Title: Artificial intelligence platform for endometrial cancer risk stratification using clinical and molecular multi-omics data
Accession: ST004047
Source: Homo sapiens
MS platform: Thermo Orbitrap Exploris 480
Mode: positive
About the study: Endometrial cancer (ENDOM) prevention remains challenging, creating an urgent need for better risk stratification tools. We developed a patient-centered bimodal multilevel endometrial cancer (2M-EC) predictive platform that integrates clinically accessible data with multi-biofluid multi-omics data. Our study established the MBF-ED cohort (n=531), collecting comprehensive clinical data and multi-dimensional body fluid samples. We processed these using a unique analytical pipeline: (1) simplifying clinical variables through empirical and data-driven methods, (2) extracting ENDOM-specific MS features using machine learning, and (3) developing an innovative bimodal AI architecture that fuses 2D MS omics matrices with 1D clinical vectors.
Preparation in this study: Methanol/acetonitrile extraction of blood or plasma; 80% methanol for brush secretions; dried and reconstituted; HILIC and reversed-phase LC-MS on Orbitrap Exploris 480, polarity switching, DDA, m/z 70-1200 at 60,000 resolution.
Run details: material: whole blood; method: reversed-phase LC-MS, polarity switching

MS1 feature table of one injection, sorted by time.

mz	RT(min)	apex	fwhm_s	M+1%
365.320	7.72	6.7e5	4	-
492.308	7.73	2.2e6	5	-
437.287	7.73	5.6e5	3	-
881.591	7.73	4.9e5	5	83
72.081	7.74	4.7e6	8	-
135.084	7.74	2.8e6	41	-
579.063	7.74	1.8e6	5	87
616.463	7.74	1.3e6	4	38
635.376	7.74	8.6e5	5	38
435.198	7.74	7.1e5	4	-
118.117	7.74	6.0e5	25	-
149.023	7.74	5.4e5	5	-
383.331	7.74	5.0e5	7	-
400.222	7.75	5.6e6	4	20
76.076	7.75	4.3e6	4	-
422.204	7.75	2.4e6	4	19
360.230	7.75	2.3e6	4	25
490.352	7.75	1.5e6	4	39
357.278	7.75	1.4e6	3	36
837.564	7.75	1.1e6	3	78
377.167	7.75	6.9e5	3	-
445.294	7.75	5.2e5	3	-
664.462	7.75	4.9e5	5	-
471.271	7.76	5.6e6	4	32
449.289	7.76	2.4e6	4	27
564.388	7.76	2.2e6	5	84
572.437	7.76	2.2e6	4	30
482.381	7.76	1.6e6	4	25
431.278	7.76	7.8e5	5	-
504.314	7.76	7.2e5	4	-
355.185	7.76	6.7e5	7	-
500.259	7.76	5.8e5	3	-
515.235	7.76	5.4e5	3	-
118.128	7.76	5.3e5	37	-
507.292	7.76	5.1e5	5	-
135.117	7.76	4.9e5	5	-
549.712	7.78	2.2e6	3	92
466.316	7.78	2.0e6	4	22
815.551	7.78	1.5e6	3	71
493.253	7.78	1.2e6	4	38
499.324	7.78	7.4e5	7	-
620.436	7.78	5.8e5	4	37
219.138	7.78	5.5e5	6	-
535.037	7.80	2.5e6	4	64
793.538	7.80	2.2e6	4	78
233.190	7.80	6.2e5	6	-
520.361	7.81	2.9e6	4	65
528.410	7.81	2.3e6	4	31
437.373	7.81	1.5e6	4	26
371.159	7.81	1.3e6	4	-
459.355	7.81	1.2e6	3	-
514.686	7.81	8.8e5	3	-
576.410	7.81	6.9e5	3	-
371.258	7.81	5.6e5	9	-
251.201	7.81	5.4e5	9	-
375.214	7.81	5.2e5	6	-
393.141	7.81	4.8e5	4	-
429.300	7.82	5.4e6	5	29
771.526	7.82	2.9e6	4	77
495.426	7.82	1.0e6	3	-
487.303	7.82	9.8e5	5	-
509.286	7.82	6.1e5	3	-
351.214	7.83	2.4e6	7	-
229.118	7.83	5.1e5	3	-
490.290	7.84	6.8e6	4	26
749.512	7.84	4.3e6	3	56
332.316	7.84	4.3e6	5	22
184.073	7.84	4.1e6	5	-
484.384	7.84	2.7e6	3	24
505.686	7.84	2.4e6	3	77
472.342	7.84	2.0e6	3	39
649.283	7.84	1.7e6	3	-
386.326	7.84	1.5e6	6	20
580.279	7.84	1.2e6	3	-
117.102	7.84	1.1e6	77	-
311.222	7.84	9.5e5	7	31
431.216	7.84	6.2e5	3	-
575.267	7.84	6.2e5	3	-
727.499	7.85	4.8e6	5	76
75.055	7.85	4.8e6	44	-
84.081	7.85	3.0e6	64	-
505.232	7.85	2.4e6	4	26
466.352	7.85	1.7e6	4	-
491.011	7.85	1.6e6	3	80
503.333	7.85	8.9e5	4	-
295.227	7.85	8.7e5	3	-
467.356	7.85	8.6e5	4	-
316.284	7.85	7.9e5	5	-
734.260	7.85	6.0e5	3	-
532.384	7.85	6.0e5	4	-
524.313	7.85	5.7e5	3	-
132.145	7.85	5.5e5	17	-
500.011	7.85	5.0e5	3	-
357.279	7.86	5.4e6	4	29
500.258	7.86	1.5e6	4	-
415.281	7.86	9.6e5	4	24
476.335	7.86	8.0e5	5	-
83.060	7.86	7.8e5	79	-
804.602	7.86	7.0e5	7	-
144.175	7.86	6.5e5	14	-
